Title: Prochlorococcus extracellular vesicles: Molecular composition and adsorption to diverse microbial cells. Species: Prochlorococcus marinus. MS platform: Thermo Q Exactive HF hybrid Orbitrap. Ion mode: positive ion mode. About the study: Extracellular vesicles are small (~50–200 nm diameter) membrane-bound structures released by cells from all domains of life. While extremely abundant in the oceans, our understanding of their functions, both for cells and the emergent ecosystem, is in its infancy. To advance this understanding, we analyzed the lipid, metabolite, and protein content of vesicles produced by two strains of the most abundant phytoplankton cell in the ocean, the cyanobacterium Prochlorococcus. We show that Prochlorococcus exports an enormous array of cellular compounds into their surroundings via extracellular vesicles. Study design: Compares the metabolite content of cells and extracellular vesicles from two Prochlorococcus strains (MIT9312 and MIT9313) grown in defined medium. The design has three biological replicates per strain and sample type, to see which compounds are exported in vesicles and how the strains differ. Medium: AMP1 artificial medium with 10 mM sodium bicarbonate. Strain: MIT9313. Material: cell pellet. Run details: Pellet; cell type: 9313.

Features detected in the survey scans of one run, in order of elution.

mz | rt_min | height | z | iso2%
168.069 | 8.48 | 1.5e5 | - | -
155.154 | 8.48 | 1.5e5 | - | -
170.093 | 8.48 | 1.0e5 | - | -
195.186 | 8.48 | 7.0e4 | - | -
394.353 | 8.48 | 6.8e4 | - | -
265.004 | 8.49 | 7.1e5 | - | -
273.148 | 8.49 | 1.5e5 | - | -
226.180 | 8.49 | 1.4e5 | - | -
228.196 | 8.49 | 8.5e4 | - | -
393.155 | 8.51 | 6.0e5 | 1 | -
292.014 | 8.51 | 4.7e5 | - | -
348.153 | 8.51 | 4.3e5 | 1 | -
183.064 | 8.51 | 3.5e5 | - | -
268.014 | 8.51 | 2.8e5 | - | -
304.100 | 8.51 | 2.7e5 | - | -
363.127 | 8.51 | 2.6e5 | - | -
123.067 | 8.51 | 2.2e5 | - | -
204.049 | 8.51 | 2.1e5 | - | -
264.005 | 8.51 | 1.9e5 | - | -
266.075 | 8.51 | 1.7e5 | - | -
276.196 | 8.51 | 1.6e5 | - | -
415.138 | 8.51 | 1.1e5 | - | -
225.196 | 8.51 | 7.7e4 | - | -
304.176 | 8.51 | 7.3e4 | - | -
438.379 | 8.51 | 7.2e4 | - | -
92.037 | 8.51 | 6.9e4 | - | -
262.008 | 8.52 | 5.7e5 | - | -
550.196 | 8.52 | 4.6e5 | 1 | -
197.078 | 8.52 | 4.5e5 | - | -
544.188 | 8.52 | 4.0e5 | 1 | -
443.068 | 8.52 | 3.7e5 | 1 | 35
602.134 | 8.52 | 3.5e5 | 1 | 60
385.109 | 8.52 | 3.1e5 | - | -
322.067 | 8.52 | 2.7e5 | - | -
426.136 | 8.52 | 2.4e5 | - | -
479.032 | 8.52 | 2.1e5 | 1 | 92
474.077 | 8.52 | 1.8e5 | 1 | 78
245.076 | 8.52 | 1.7e5 | - | -
385.097 | 8.52 | 1.3e5 | - | -
324.064 | 8.52 | 1.2e5 | - | -
783.193 | 8.52 | 1.0e5 | - | -
256.104 | 8.52 | 1.0e5 | - | -
423.183 | 8.52 | 9.6e4 | - | -
400.244 | 8.52 | 9.1e4 | - | -
747.222 | 8.52 | 7.2e4 | - | -
180.052 | 8.54 | 6.8e5 | - | -
632.161 | 8.54 | 1.3e5 | - | -
245.186 | 8.54 | 1.1e5 | - | -
126.077 | 8.54 | 1.1e5 | - | -
352.201 | 8.54 | 8.3e4 | - | -
178.098 | 8.54 | 7.4e4 | - | -
191.093 | 8.54 | 7.3e4 | - | -
769.188 | 8.54 | 6.9e4 | - | -
270.148 | 8.56 | 6.6e4 | - | -
281.040 | 8.57 | 3.4e5 | - | -
596.184 | 8.57 | 8.5e4 | - | -
334.043 | 8.59 | 2.2e5 | - | -
336.040 | 8.59 | 1.8e5 | - | -
283.037 | 8.59 | 1.6e5 | - | -
305.019 | 8.59 | 1.0e5 | - | -
355.931 | 8.59 | 9.3e4 | - | -
451.101 | 8.59 | 6.9e4 | - | -
509.060 | 8.59 | 6.8e4 | - | -
107.061 | 8.59 | 6.7e4 | - | -
181.059 | 8.60 | 3.7e5 | - | -
303.022 | 8.60 | 2.0e5 | - | -
340.996 | 8.60 | 1.3e5 | - | -
214.057 | 8.60 | 1.3e5 | - | -
415.123 | 8.60 | 9.7e4 | - | -
167.154 | 8.60 | 8.2e4 | - | -
338.342 | 8.62 | 1.6e5 | - | -
338.999 | 8.62 | 1.5e5 | - | -
306.116 | 8.62 | 8.7e4 | - | -
301.066 | 8.62 | 7.6e4 | - | -
357.928 | 8.62 | 7.1e4 | - | -
112.062 | 8.63 | 2.7e5 | - | -
202.109 | 8.63 | 1.2e5 | - | -
118.419 | 8.65 | 9.7e4 | - | -
118.062 | 8.65 | 7.3e4 | - | -
133.076 | 8.66 | 5.1e5 | - | -
87.092 | 8.66 | 3.7e5 | - | -
164.093 | 8.68 | 1.5e5 | - | -
80.948 | 8.68 | 1.4e5 | - | -
292.023 | 8.69 | 7.6e4 | - | -
140.057 | 8.69 | 6.7e4 | - | -
161.033 | 8.71 | 1.4e5 | - | -
294.885 | 8.71 | 1.0e5 | - | -
193.134 | 8.71 | 8.5e4 | - | -
203.043 | 8.71 | 8.0e4 | - | -
122.097 | 8.71 | 7.1e4 | - | -
215.897 | 8.71 | 6.9e4 | - | -
198.965 | 8.73 | 2.5e5 | - | -
200.962 | 8.73 | 2.0e5 | - | -
257.074 | 8.73 | 9.7e4 | - | -
217.894 | 8.73 | 9.4e4 | - | -
235.093 | 8.77 | 9.9e4 | - | -
276.108 | 8.77 | 7.3e4 | - | -
103.051 | 8.79 | 9.3e4 | - | -
121.032 | 8.82 | 1.3e5 | - | -
211.181 | 8.85 | 1.0e5 | - | -
198.099 | 8.85 | 6.8e4 | - | -
180.088 | 8.87 | 5.0e5 | - | -
283.974 | 8.88 | 2.2e5 | - | -
536.166 | 8.88 | 1.1e5 | - | -
142.120 | 8.90 | 1.4e5 | - | -
189.052 | 8.90 | 1.0e5 | - | -
285.071 | 8.90 | 8.1e4 | - | -
224.019 | 8.90 | 7.3e4 | - | -
165.873 | 8.90 | 6.6e4 | - | -
81.045 | 8.91 | 1.6e5 | - | -
392.082 | 8.91 | 1.1e5 | - | -
285.971 | 8.91 | 6.8e4 | - | -
124.051 | 8.93 | 6.1e5 | - | -
207.099 | 8.93 | 4.1e5 | - | -
259.589 | 8.93 | 3.0e5 | 2 | -
120.056 | 8.93 | 2.4e5 | - | -
277.021 | 8.93 | 2.1e5 | - | -
165.521 | 8.93 | 2.1e5 | - | -
166.626 | 8.93 | 2.0e5 | - | -
279.019 | 8.93 | 1.7e5 | - | -
94.041 | 8.93 | 1.3e5 | - | -
270.148 | 8.93 | 9.1e4 | - | -
311.068 | 8.93 | 8.9e4 | - | -
282.601 | 8.93 | 8.7e4 | - | -
177.077 | 8.93 | 7.4e4 | - | -
323.044 | 8.93 | 7.2e4 | - | -
155.118 | 8.93 | 7.2e4 | - | -
331.137 | 8.94 | 8.1e5 | 1 | -
96.056 | 8.94 | 7.1e5 | - | -
138.077 | 8.94 | 6.6e5 | - | -
306.179 | 8.94 | 5.9e5 | 1 | -
229.081 | 8.94 | 5.3e5 | 1 | -
353.119 | 8.94 | 5.0e5 | 1 | -
125.035 | 8.94 | 4.1e5 | - | -
183.075 | 8.94 | 3.1e5 | - | -
281.977 | 8.94 | 2.6e5 | - | -
107.024 | 8.94 | 2.3e5 | - | -
224.078 | 8.94 | 1.7e5 | - | -
213.107 | 8.94 | 1.6e5 | - | -
716.025 | 8.94 | 1.5e5 | - | -
313.175 | 8.94 | 1.4e5 | - | -
181.059 | 8.94 | 1.1e5 | - | -
224.053 | 8.94 | 1.0e5 | - | -
239.089 | 8.94 | 8.4e4 | - | -
238.094 | 8.94 | 8.4e4 | - | -
149.046 | 8.96 | 5.8e5 | - | -
148.062 | 8.96 | 5.0e5 | - | -
119.082 | 8.96 | 4.1e5 | - | -
204.028 | 8.96 | 2.7e5 | - | -
377.160 | 8.96 | 2.5e5 | - | -
274.122 | 8.96 | 2.4e5 | - | -
137.046 | 8.96 | 2.4e5 | - | -
612.412 | 8.96 | 2.3e5 | 1 | -
139.062 | 8.96 | 2.0e5 | - | -
214.099 | 8.96 | 1.9e5 | - | -
376.172 | 8.96 | 1.6e5 | - | -
337.146 | 8.96 | 1.0e5 | - | -
172.080 | 8.96 | 1.0e5 | - | -
157.108 | 8.96 | 8.3e4 | - | -
181.083 | 8.97 | 3.9e5 | - | -
97.040 | 8.97 | 2.5e5 | - | -
199.070 | 8.97 | 2.3e5 | - | -
142.061 | 8.97 | 1.8e5 | - | -
115.060 | 8.97 | 6.8e4 | - | -
127.050 | 8.99 | 1.7e5 | - | -
113.046 | 8.99 | 1.5e5 | - | -
184.083 | 8.99 | 1.2e5 | - | -
182.077 | 8.99 | 1.0e5 | - | -
122.054 | 8.99 | 6.9e4 | - | -
124.087 | 9.00 | 6.9e5 | - | -
192.138 | 9.00 | 1.5e5 | - | -
276.119 | 9.00 | 1.1e5 | - | -
186.038 | 9.00 | 9.9e4 | - | -
194.067 | 9.00 | 8.1e4 | - | -
99.056 | 9.02 | 5.1e5 | - | -
175.098 | 9.02 | 2.2e5 | - | -
211.069 | 9.02 | 1.1e5 | - | -
215.897 | 9.02 | 6.6e4 | - | -
205.109 | 9.02 | 6.6e4 | - | -
130.050 | 9.03 | 5.8e5 | 1 | -
114.092 | 9.03 | 4.9e5 | - | -
172.060 | 9.03 | 1.5e5 | - | -
228.196 | 9.03 | 6.7e4 | - | -
171.076 | 9.05 | 2.4e5 | - | -
84.045 | 9.05 | 1.4e5 | - | -
495.182 | 9.06 | 9.9e4 | - | -
263.135 | 9.08 | 7.5e4 | - | -
138.055 | 9.10 | 1.1e5 | - | -
204.087 | 9.11 | 1.1e5 | - | -
479.188 | 9.13 | 7.2e5 | 1 | -
720.019 | 9.13 | 1.6e5 | - | -
104.107 | 9.14 | 1.1e5 | - | -
218.122 | 9.14 | 6.9e4 | - | -
714.029 | 9.17 | 7.9e4 | - | -
139.050 | 9.19 | 1.5e5 | - | -
718.022 | 9.20 | 1.8e5 | - | -
159.113 | 9.20 | 9.5e4 | - | -
84.081 | 9.20 | 6.8e4 | - | -
163.123 | 9.24 | 7.1e4 | - | -
292.888 | 9.25 | 7.7e4 | - | -
